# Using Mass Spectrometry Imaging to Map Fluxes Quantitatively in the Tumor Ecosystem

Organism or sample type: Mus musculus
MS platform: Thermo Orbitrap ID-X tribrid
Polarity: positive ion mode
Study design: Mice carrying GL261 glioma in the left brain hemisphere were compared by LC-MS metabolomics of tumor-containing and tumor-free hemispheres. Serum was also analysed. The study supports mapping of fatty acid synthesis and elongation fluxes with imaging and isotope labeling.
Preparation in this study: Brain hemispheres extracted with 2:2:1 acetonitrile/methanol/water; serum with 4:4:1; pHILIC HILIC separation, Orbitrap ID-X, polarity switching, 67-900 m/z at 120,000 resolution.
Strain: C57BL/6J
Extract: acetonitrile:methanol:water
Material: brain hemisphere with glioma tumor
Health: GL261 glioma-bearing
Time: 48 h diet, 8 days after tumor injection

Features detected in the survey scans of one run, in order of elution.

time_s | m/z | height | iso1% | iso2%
37 | 239.139 | 6.2e4 | - | -
37 | 105.045 | 4.8e4 | - | -
37 | 104.037 | 4.7e4 | - | -
37 | 194.085 | 3.6e4 | - | -
37 | 665.583 | 3.0e4 | - | -
37 | 122.095 | 2.6e4 | - | -
37 | 268.104 | 1.1e4 | - | -
37 | 132.055 | 7.4e3 | - | -
37 | 400.244 | 4.1e3 | - | -
39 | 106.053 | 1.1e4 | - | -
39 | 104.036 | 7.5e3 | - | -
41 | 492.324 | 7.9e4 | - | -
41 | 627.535 | 6.0e4 | - | -
41 | 880.512 | 4.8e4 | - | -
41 | 887.559 | 4.8e4 | - | -
41 | 886.550 | 3.8e4 | - | -
41 | 81.044 | 3.1e4 | - | -
44 | 820.586 | 6.5e4 | - | -
46 | 801.653 | 8.3e4 | - | -
46 | 860.616 | 7.6e4 | - | -
46 | 814.633 | 7.0e4 | - | -
46 | 805.670 | 6.9e4 | - | -
46 | 759.652 | 6.9e4 | - | -
46 | 790.575 | 5.7e4 | - | -
46 | 106.844 | 5.2e4 | - | -
46 | 828.660 | 4.9e4 | - | -
46 | 718.538 | 4.7e4 | - | -
46 | 763.666 | 4.4e4 | - | -
46 | 881.579 | 3.7e4 | - | -
46 | 439.353 | 3.5e4 | - | -
47 | 826.654 | 8.5e4 | - | -
47 | 740.589 | 8.2e4 | - | -
47 | 744.553 | 7.6e4 | - | -
47 | 720.589 | 7.3e4 | 69 | -
47 | 190.145 | 7.3e4 | - | -
47 | 816.646 | 6.3e4 | - | -
47 | 761.658 | 6.3e4 | - | -
47 | 87.735 | 6.1e4 | - | -
47 | 850.653 | 5.6e4 | - | -
47 | 799.647 | 5.0e4 | - | -
47 | 84.955 | 5.0e4 | - | -
47 | 87.400 | 4.6e4 | - | -
47 | 87.286 | 4.0e4 | - | -
47 | 92.733 | 3.9e4 | - | -
47 | 89.730 | 3.9e4 | - | -
47 | 80.049 | 3.0e4 | - | -
47 | 121.101 | 2.6e4 | - | -
49 | 84.732 | 7.8e4 | - | -
49 | 730.575 | 6.2e4 | - | -
49 | 757.644 | 5.9e4 | - | -
49 | 87.063 | 4.9e4 | - | -
49 | 114.066 | 4.8e4 | - | -
49 | 472.436 | 4.5e4 | - | -
49 | 84.621 | 4.1e4 | - | -
49 | 84.510 | 3.6e4 | - | -
50 | 800.654 | 8.0e4 | - | -
50 | 336.326 | 8.0e4 | - | -
50 | 766.575 | 6.9e4 | 72 | -
50 | 762.662 | 6.6e4 | - | -
50 | 780.553 | 6.1e4 | - | -
50 | 756.641 | 6.0e4 | - | -
50 | 760.653 | 4.4e4 | - | -
50 | 820.591 | 4.2e4 | - | -
50 | 709.548 | 4.0e4 | - | -
50 | 831.572 | 3.1e4 | - | -
52 | 352.321 | 7.7e4 | - | -
52 | 354.337 | 7.7e4 | - | -
52 | 98.984 | 7.4e4 | - | -
52 | 348.202 | 6.9e4 | - | -
52 | 291.216 | 6.6e4 | - | -
52 | 139.112 | 5.8e4 | - | -
52 | 184.073 | 5.2e4 | - | -
54 | 703.575 | 8.5e4 | - | -
54 | 173.081 | 6.7e4 | - | -
54 | 720.554 | 6.6e4 | - | -
54 | 758.649 | 6.3e4 | - | -
54 | 788.591 | 6.3e4 | - | -
54 | 113.059 | 6.0e4 | - | -
54 | 392.228 | 5.8e4 | - | -
54 | 91.054 | 5.6e4 | - | -
54 | 264.180 | 5.6e4 | - | -
54 | 460.269 | 5.3e4 | - | -
54 | 295.117 | 5.1e4 | - | -
54 | 879.572 | 5.1e4 | - | -
54 | 135.080 | 5.0e4 | - | -
54 | 756.554 | 4.6e4 | - | -
54 | 175.148 | 3.8e4 | - | -
54 | 123.080 | 3.4e4 | - | -
55 | 230.175 | 7.1e4 | - | -
55 | 816.622 | 6.5e4 | - | -
55 | 250.119 | 4.5e4 | - | -
55 | 397.200 | 3.3e4 | - | -
57 | 253.165 | 7.7e4 | - | -
57 | 191.128 | 7.0e4 | - | -
57 | 207.159 | 6.7e4 | - | -
57 | 216.196 | 5.2e4 | - | -
57 | 478.380 | 5.1e4 | - | -
57 | 118.065 | 5.0e4 | - | -
57 | 223.154 | 4.9e4 | - | -
57 | 476.306 | 4.7e4 | - | -
